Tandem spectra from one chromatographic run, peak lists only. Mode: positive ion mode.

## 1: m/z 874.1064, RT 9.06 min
874.1039	100
871.1227	19
871.6227	17
872.1322	14
117.0895	7
737.4963	7
505.3399	5
871.5464	4
186.1207	3
764.1971	3
175.1353	3
233.1763	3
679.4772	3
447.3055	3
853.5833	3
545.3640	2
422.2466	2
583.8928	2
822.5653	2
129.0683	2
115.0770	2
563.4041	2
612.4199	2
845.8618	2
87.0406	2
331.2086	2
863.1109	2
81.0296	2
99.0784	2
215.1429	2
469.3328	2
487.3219	2
757.5465	2
708.5128	2
408.7618	2
448.2938	2

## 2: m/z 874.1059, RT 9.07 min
874.1038	100
871.1254	28
871.6287	22
872.5889	17
872.1317	14
117.0918	6
822.9074	4
81.0306	4
273.1848	3
175.1326	3
313.2017	3
101.0954	3
563.3870	3
157.1049	3
505.3378	3
621.4199	3
587.5425	2
871.0469	2
737.5009	2
87.0427	2
863.1158	2
215.1481	2
496.3195	2
862.6151	2
563.4192	2
870.6336	2
795.5339	2
853.5801	2
379.2386	2
389.2598	2
429.2679	2
851.6738	2
370.2390	2
360.2564	2
371.2383	1

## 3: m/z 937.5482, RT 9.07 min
937.5486	100
935.5304	24
807.4242	8
881.5027	7
882.4839	6
695.2905	5
337.1045	5
935.4232	4
842.5151	4
879.4611	4
751.3386	3
808.4193	3
934.6675	3
677.2801	3
880.5934	3
289.1981	3
371.2409	3
677.2535	3
764.5284	3
323.0184	3
662.3719	3
933.7034	3
603.2646	3
779.4228	3
843.5074	3
752.3625	2
765.5688	2
826.4412	2
589.5790	2
741.7193	2
435.1957	2
832.6306	2
261.0165	2
512.3417	2
308.2564	2
762.4958	2

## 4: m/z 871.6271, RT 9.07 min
871.6221	100
117.0904	35
175.1326	29
621.4179	28
87.0426	27
564.3804	25
869.6537	24
870.0938	23
868.6561	22
853.5864	20
389.2538	18
233.1753	18
291.2156	17
273.1890	16
680.4595	14
99.0781	14
868.5720	14
360.2441	13
869.1563	13
207.1271	12
244.1696	12
563.3826	12
738.5086	12
447.2944	11
679.4611	11
337.1027	10
863.7213	10
448.3028	10
835.5679	10
329.1993	10
202.0323	10
213.1069	10
844.5522	10
372.2528	9
869.5748	9
505.3339	9

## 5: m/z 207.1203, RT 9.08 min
165.1143	100
148.0890	55
166.0982	44
124.0876	28
83.0612	17
167.1035	8
145.0744	6
125.0591	6
84.0648	4
168.0081	3
149.0894	3

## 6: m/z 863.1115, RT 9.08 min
175.1326	100
117.0904	85
244.1657	69
233.1726	50
215.1443	46
302.2075	41
186.1286	33
679.4536	33
737.5058	33
447.2907	30
447.8139	27
331.2493	27
273.1883	27
101.0948	25
563.3828	25
291.2129	23
861.2665	22
99.0775	21
197.1186	21
860.9144	20
118.0957	19
860.6286	19
621.4214	17
505.3502	17
81.0305	16
503.3235	16
350.2667	15
330.7206	14
349.2589	14
157.1160	14
587.5447	13
313.2004	13
177.1205	13
677.4280	13
661.4496	13
135.0993	12

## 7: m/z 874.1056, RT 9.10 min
874.1057	100
871.1252	24
871.6302	24
872.1337	11
872.6045	9
175.1318	4
117.0900	3
563.3788	3
505.3357	3
447.2924	3
679.4636	2
302.2070	2
737.4951	2
233.1751	2
795.5492	2
244.1682	2
621.4208	2
99.0787	2
870.1310	2
862.6080	1
115.0745	1
215.1451	1
870.6206	1
559.5229	1
273.1841	1
853.5916	1
870.6658	1
863.1148	1
506.3282	1
87.0431	1
331.2297	1
680.4565	1
101.1006	1
622.4219	1
291.2143	1
863.6203	1

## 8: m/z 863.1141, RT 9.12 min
117.0902	100
175.1338	80
244.1662	57
233.1750	53
273.1883	52
215.1466	51
302.2084	50
99.0807	41
331.2271	40
186.1239	39
101.0952	35
157.1229	32
679.4675	26
621.4202	26
563.3766	25
447.2968	24
389.2545	24
81.0303	23
115.0748	23
505.3389	22
360.2476	21
737.5015	19
87.0428	19
291.2183	17
302.7061	16
795.5425	14
853.5893	13
157.1060	12
159.1395	11
328.7480	11
622.4210	10
206.1397	10
796.5483	10
429.2840	10
738.5071	9
407.3037	9

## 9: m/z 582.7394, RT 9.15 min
580.4352	100
117.0906	83
380.2444	83
215.1478	80
389.2493	74
175.1347	71
505.3357	62
273.1848	58
99.0804	57
409.2668	51
81.0295	51
244.1677	48
233.1769	48
563.3848	48
302.2087	45
447.2913	41
351.2266	41
186.1254	40
157.1041	40
331.2135	40
247.8283	39
302.7151	35
267.1734	33
467.3080	29
197.1142	27
525.3574	27
579.5483	26
228.8161	25
438.7884	24
503.3107	22
324.2874	20
467.8153	20
282.2824	20
379.2348	20

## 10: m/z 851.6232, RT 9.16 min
233.1756	100
175.1342	94
117.0905	80
291.2168	67
99.0798	44
204.1545	35
262.1955	34
87.0429	32
101.0952	31
115.0743	31
108.0863	29
159.1375	22
349.2577	19
157.1239	17
137.1073	16
215.1635	16
195.1500	15
320.2397	14
291.7201	13
599.4327	12
166.1290	12
378.2837	11
425.3149	10
176.1377	10
309.2257	10
234.1792	10
407.2997	9
657.4813	8
118.0909	8
483.3578	8
541.3935	8
808.0032	7
378.7888	7
367.2693	7
320.7393	7
229.1431	7

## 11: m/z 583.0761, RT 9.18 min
186.1253	100
117.0908	85
447.2926	80
81.0306	78
244.1664	69
505.3330	65
99.0796	63
563.3795	62
525.3588	56
215.1472	56
302.2045	55
273.1902	51
580.4366	49
467.3090	48
175.1323	48
157.1029	47
438.2865	45
581.4391	45
331.2114	44
380.2426	44
247.8304	39
248.1663	39
313.2000	39
233.1767	37
389.2544	37
409.2676	37
108.0859	30
157.1232	30
445.2873	30
322.2050	27
351.2249	27
580.7202	26
228.8190	26
166.1312	24
438.7814	20
325.2225	20

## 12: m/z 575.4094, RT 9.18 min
117.0903	100
137.1074	99
166.1283	58
175.1317	57
108.0845	55
215.1508	51
233.1765	50
186.1271	40
195.1486	37
99.0785	35
81.0306	33
447.2915	31
195.8052	29
573.3721	26
87.0428	26
244.1692	25
505.3403	25
389.2502	24
115.0764	24
157.1155	21
273.1840	19
206.1366	18
224.1668	18
337.1030	16
563.3716	15
573.4218	14
425.3020	12
101.0951	12
234.1730	12
445.2843	12
366.1382	12
559.4801	12
231.1550	11
196.1377	10
174.1229	10
197.1191	9

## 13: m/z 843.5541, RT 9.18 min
843.5590	100
841.5762	35
841.0815	29
87.0444	27
821.0508	11
820.5591	9
841.9130	7
117.0896	7
841.2363	7
203.1257	6
229.1438	5
175.1334	4
258.1682	4
821.5642	4
840.9068	4
792.0427	4
115.0706	3
200.1223	3
341.1961	3
533.3246	3
839.6442	3
233.1645	3
649.4270	3
840.6043	3
337.1101	3
475.2954	3
417.2410	2
679.4651	2
841.4762	2
88.0489	2
573.3881	2
235.1607	2
365.1426	2
81.0286	2
157.1183	2
273.2020	2

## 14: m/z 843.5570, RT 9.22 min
843.5571	100
841.5811	41
841.0818	38
87.0440	9
820.5520	6
841.2292	5
821.0573	4
840.9000	3
841.9163	3
839.6071	3
821.5560	3
229.1430	3
175.1318	2
203.1301	2
117.0892	2
101.0954	2
591.3692	2
823.5391	2
157.1229	2
258.1650	2
261.1771	2
791.5276	2
839.9109	2
115.0759	2
839.2466	2
359.1968	2
345.2231	2
244.1634	1
200.1218	1
840.5826	1
337.1030	1
365.1436	1
417.2529	1
841.7014	1
650.4097	1
840.8269	1

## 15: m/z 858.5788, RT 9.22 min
858.5799	100
117.0899	45
447.2928	45
389.2540	44
175.1337	42
621.4227	39
679.4628	36
87.0429	31
737.5076	31
244.1638	31
563.3785	30
186.1252	28
99.0797	28
273.1860	27
233.1775	26
795.5396	26
115.0749	24
215.1454	24
505.3358	23
853.5865	23
101.0950	22
856.0986	21
856.6028	21
157.1263	20
302.2105	17
855.6537	16
81.0307	15
738.5060	15
564.3800	14
331.2168	12
157.1044	12
235.1631	12
159.1353	12
835.5751	12
854.5948	11
291.2133	10

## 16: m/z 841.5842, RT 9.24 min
841.5775	100
87.0428	55
821.0561	27
820.5545	26
838.6044	19
821.5586	13
839.1047	13
115.0733	9
839.6185	8
203.1256	8
839.2454	7
99.0796	7
839.9218	6
791.5308	6
200.1215	6
677.5092	6
101.0955	5
515.3257	5
337.1043	5
108.0866	5
821.6080	4
313.7286	4
365.1354	4
839.5618	4
139.0730	4
707.4501	4
225.1290	4
266.1388	4
313.1921	4

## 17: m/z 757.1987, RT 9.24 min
117.0910	100
737.5067	98
157.1240	83
99.0791	82
380.2451	82
175.1351	79
496.3285	78
389.2570	75
233.1747	75
467.3175	72
115.0763	69
505.3350	63
101.0949	62
524.3464	58
621.4175	56
554.3726	55
186.1227	54
438.2836	52
447.2947	51
525.3513	51
554.8755	50
438.7989	47
87.0432	45
679.4674	44
267.1776	43
445.2299	42
305.8669	36
286.8658	36
496.8352	36
409.7729	35
583.3862	35
487.3235	34
247.8314	34
331.2100	33
291.2200	33
363.9211	32

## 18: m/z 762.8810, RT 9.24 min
762.8769	100
157.1211	56
117.0913	47
737.4994	44
101.0703	43
175.1354	43
87.0439	40
679.4627	38
757.5371	36
363.9170	33
447.3073	33
760.5264	32
438.2973	31
233.1748	31
101.0949	30
496.8329	28
621.4231	27
409.2710	26
761.0436	26
389.2547	25
467.3235	25
284.8718	24
337.1035	23
325.2213	22
248.1683	22
563.3684	22
305.8725	21
115.0770	20
525.3578	19
641.4313	19

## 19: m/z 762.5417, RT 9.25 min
99.0790	100
117.0907	93
157.1234	84
175.1327	83
101.0960	76
505.3349	74
445.2254	63
760.5453	61
467.3092	60
679.4568	57
737.4952	56
760.8685	56
621.4252	54
761.0383	54
760.0376	46
447.2896	46
438.7937	45
554.8810	43
525.3430	43
87.0427	40
438.2785	39
757.1978	38
215.1446	37
496.3255	37
383.2628	36
364.2562	35
448.3012	34

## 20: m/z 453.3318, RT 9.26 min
453.3346	100
187.0374	48
430.0526	7
418.3928	7
451.4223	7
87.0399	6
121.0334	6
180.9187	5
155.0601	5
187.0116	5
333.1058	5
451.2793	5
125.0936	4
282.0986	4
306.0127	4
436.4036	4
359.1429	4
451.1897	3
365.1361	3
432.2539	3
187.1816	3
263.1199	3
293.1741	3

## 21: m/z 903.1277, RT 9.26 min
903.1286	100
900.1432	33
900.6519	22
901.1479	15
901.6109	13
899.6466	7
679.4608	4
587.5516	3
157.1225	3
233.1718	3
175.1327	3
899.1312	3
447.2934	3
621.4131	2
563.3743	2
244.1651	2
99.0797	2
874.6157	2
900.7404	2
186.1242	2
734.5379	2
117.0899	2
901.0749	2
505.3437	2
737.4819	2
735.4925	2
371.2496	2
740.5244	2
622.4259	2
733.4743	2
815.5698	2
854.5776	2
87.0431	1
901.4650	1

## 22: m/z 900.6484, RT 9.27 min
900.6550	100
117.0924	39
175.1313	30
795.5414	27
680.4661	25
737.4937	23
897.6719	23
505.3405	23
899.1302	21
679.4708	21
447.2986	19
898.6276	17
331.7296	17
853.5832	17
734.5309	17
233.1772	15
621.4329	14
313.1969	14
735.5215	14
244.1633	14
898.1666	13
897.6127	13
157.1264	12
137.1061	12
81.0282	12
215.1396	12
661.4407	11
851.5572	11
357.7733	11
555.3715	11
337.1084	10
896.6888	10
99.0780	10
506.3451	10
815.5668	10

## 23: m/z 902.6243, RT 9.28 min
902.6254	100
900.1469	27
900.6519	23
117.0917	6
899.6429	5
679.4606	4
447.2963	3
175.1344	3
795.5375	3
87.0431	3
899.1448	3
899.9882	2
215.1515	2
331.2312	2
621.4133	2
389.2617	2
273.1862	2
313.1996	2
796.5490	2
891.6225	2
900.2422	2
737.4927	2
563.3679	2
115.0756	2
739.5138	2
735.4777	2
898.6567	2
101.0949	2
680.4506	2
619.4116	1
899.2927	1
244.1738	1
157.1246	1
186.1273	1
233.1760	1
735.4566	1

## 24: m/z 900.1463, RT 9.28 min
900.1441	100
117.0918	39
737.5044	30
563.3763	25
505.3327	21
679.4537	19
898.1682	19
302.2120	19
389.2555	18
897.6811	17
621.4180	17
447.2933	17
331.2084	15
175.1323	14
622.4167	14
81.0295	14
795.5447	13
87.0426	12
896.6910	11
815.5565	11
186.1249	10
244.1661	10
680.4762	10
233.1722	10
854.5832	9
561.3480	9
738.4921	9
235.1608	9
313.1959	8
853.5894	8
677.4321	8
534.8751	8
892.1353	8
506.3321	8

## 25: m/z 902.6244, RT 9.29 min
902.6240	100
900.1461	25
900.6473	23
117.0912	3
899.6370	3
679.4650	3
737.5012	3
175.1312	3
563.3765	2
233.1765	2
795.5424	2
621.4151	2
389.2492	2
447.2924	2
899.1242	2
99.0796	2
891.6382	2
186.1239	1
505.3379	1
81.0308	1
796.5461	1
898.6683	1
215.1418	1
313.2008	1
853.6094	1
892.1475	1
587.5523	1
331.2361	1
680.4669	1
157.1189	1
244.1664	1
892.6536	1
371.2459	1
661.4641	1
733.5222	1
899.9739	1

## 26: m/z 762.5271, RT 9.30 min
762.5192	100
99.0801	28
760.5416	28
157.1229	26
737.5071	24
760.0400	23
175.1340	21
438.2877	19
447.2891	18
101.0701	17
233.1758	16
505.3383	16
325.2167	16
389.2556	15
563.3785	15
757.2034	15
525.3472	13
206.1404	13
438.7979	13
445.2311	12
267.1773	12
273.1860	11
467.3041	11
115.0743	11
101.0960	10
421.9576	10
363.9165	10
739.5161	10
364.2619	10

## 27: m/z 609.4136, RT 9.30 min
609.4128	100
447.2951	10
117.0891	10
247.8293	8
389.2546	7
215.1400	7
186.1255	6
248.1634	6
607.4731	5
313.2076	4
409.2753	4
151.1120	4
303.2166	4
267.1756	4
331.2308	4
563.3737	4
293.1905	4
311.2204	4

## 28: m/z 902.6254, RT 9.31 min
902.6244	100
900.1487	24
900.6486	23
899.6436	3
117.0904	3
87.0448	3
505.3331	3
563.3806	3
899.1404	2
679.4596	2
175.1313	2
737.5066	2
795.5416	2
621.4147	2
447.2987	2
892.1497	2
389.2548	2
853.5811	2
898.6848	2
215.1479	2
302.2065	1
99.0813	1
244.1653	1
564.3761	1
273.1871	1
331.2296	1
622.4177	1
448.3011	1
101.0962	1
892.6418	1
587.5505	1
302.7146	1
360.2500	1
891.6355	1
738.4956	1
233.1706	1

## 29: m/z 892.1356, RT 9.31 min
117.0903	100
175.1336	81
273.1870	57
302.2082	38
563.3752	36
447.2923	36
233.1738	35
186.1236	35
737.5024	32
244.1660	31
215.1476	30
621.4230	30
389.2565	29
157.1217	25
99.0792	25
101.0945	23
505.3377	22
679.4604	21
331.2304	20
115.0740	16
360.2476	16
795.5407	16
159.1392	16
888.6094	15
291.2151	14
853.5895	14
680.4615	13
888.1079	12
157.0993	12
313.1971	11
87.0430	11
273.6947	11
892.1316	11
738.4982	10
371.2380	10
390.2514	10

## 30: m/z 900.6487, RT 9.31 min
900.6473	100
621.4213	22
679.4583	18
505.3409	18
447.2960	17
117.0906	17
898.1757	17
897.6671	15
737.5061	15
795.5507	15
99.0812	14
853.5864	13
563.3757	12
898.6745	11
389.2511	11
331.2194	10
273.1879	10
899.1288	10
233.1736	9
115.0739	9
680.4534	8
891.6385	8
796.5529	8
175.1351	7
313.1985	7
186.1249	7
619.3982	6
101.0953	5
892.1383	5
587.5552	5
81.0314	5
302.2056	5

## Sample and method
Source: Homo sapiens
Acquired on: maXis
Material: feces
Data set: Danone fermentation study
